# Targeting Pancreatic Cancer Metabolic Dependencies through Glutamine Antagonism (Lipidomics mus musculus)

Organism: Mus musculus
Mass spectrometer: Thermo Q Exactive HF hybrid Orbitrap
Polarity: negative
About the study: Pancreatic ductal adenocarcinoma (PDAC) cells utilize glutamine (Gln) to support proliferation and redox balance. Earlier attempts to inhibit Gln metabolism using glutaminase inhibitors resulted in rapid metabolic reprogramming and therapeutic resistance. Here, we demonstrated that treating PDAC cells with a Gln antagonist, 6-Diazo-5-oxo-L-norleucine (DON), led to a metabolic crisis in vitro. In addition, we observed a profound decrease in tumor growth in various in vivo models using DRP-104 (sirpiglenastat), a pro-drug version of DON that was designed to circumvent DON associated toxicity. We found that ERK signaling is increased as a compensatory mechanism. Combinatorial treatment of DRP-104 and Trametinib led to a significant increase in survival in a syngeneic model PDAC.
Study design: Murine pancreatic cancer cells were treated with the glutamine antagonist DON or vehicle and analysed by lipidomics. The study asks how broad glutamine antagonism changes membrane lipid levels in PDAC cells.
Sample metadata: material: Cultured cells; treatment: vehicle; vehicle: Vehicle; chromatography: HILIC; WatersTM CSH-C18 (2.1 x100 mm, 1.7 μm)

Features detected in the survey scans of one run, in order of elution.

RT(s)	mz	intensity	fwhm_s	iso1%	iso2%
675	712.4937	1.7e4	17	47	-
675	917.4913	6.9e3	9	54	-
675	800.5470	6.7e3	6	-	-
675	868.4907	6.6e3	9	52	-
679	840.5771	3.6e4	14	55	-
679	858.5279	1.4e4	10	-	-
679	850.5585	1.1e4	13	-	-
681	746.5349	2.2e4	8	-	-
681	822.5665	1.6e4	8	58	-
681	632.4748	8.8e3	15	-	-
682	814.5614	5.8e4	13	-	-
682	903.5147	2.5e4	12	79	43
682	914.5486	2.4e4	9	-	-
682	901.5440	2.3e4	12	66	-
682	1001.5751	1.8e4	9	51	-
682	983.5472	1.2e4	10	-	-
682	857.4881	1.2e4	10	-	-
682	698.4749	9.0e3	9	-	-
682	797.4939	8.8e3	10	-	-
683	993.5759	5.4e4	9	51	16
683	822.5150	4.2e4	10	31	25
683	821.5109	3.1e4	10	-	-
683	760.5838	2.6e4	6	-	-
683	761.1989	2.5e4	7	52	-
683	887.5295	2.3e4	10	70	34
683	440.2838	2.1e4	10	-	-
683	1007.5919	2.1e4	10	64	-
683	407.2833	2.1e4	9	-	-
683	1061.5641	2.0e4	10	58	-
683	845.5646	1.8e4	10	-	-
683	468.3151	1.7e4	10	-	-
683	957.8020	1.6e4	9	-	-
683	969.5314	1.3e4	13	48	-
683	1615.1429	1.1e4	6	-	-
683	859.5593	1.1e4	10	-	-
683	405.2678	1.0e4	10	-	-
683	658.4003	9.3e3	19	-	-
683	1051.5343	9.1e3	9	-	-
683	498.3078	8.6e3	14	-	-
683	927.5459	8.4e3	8	-	-
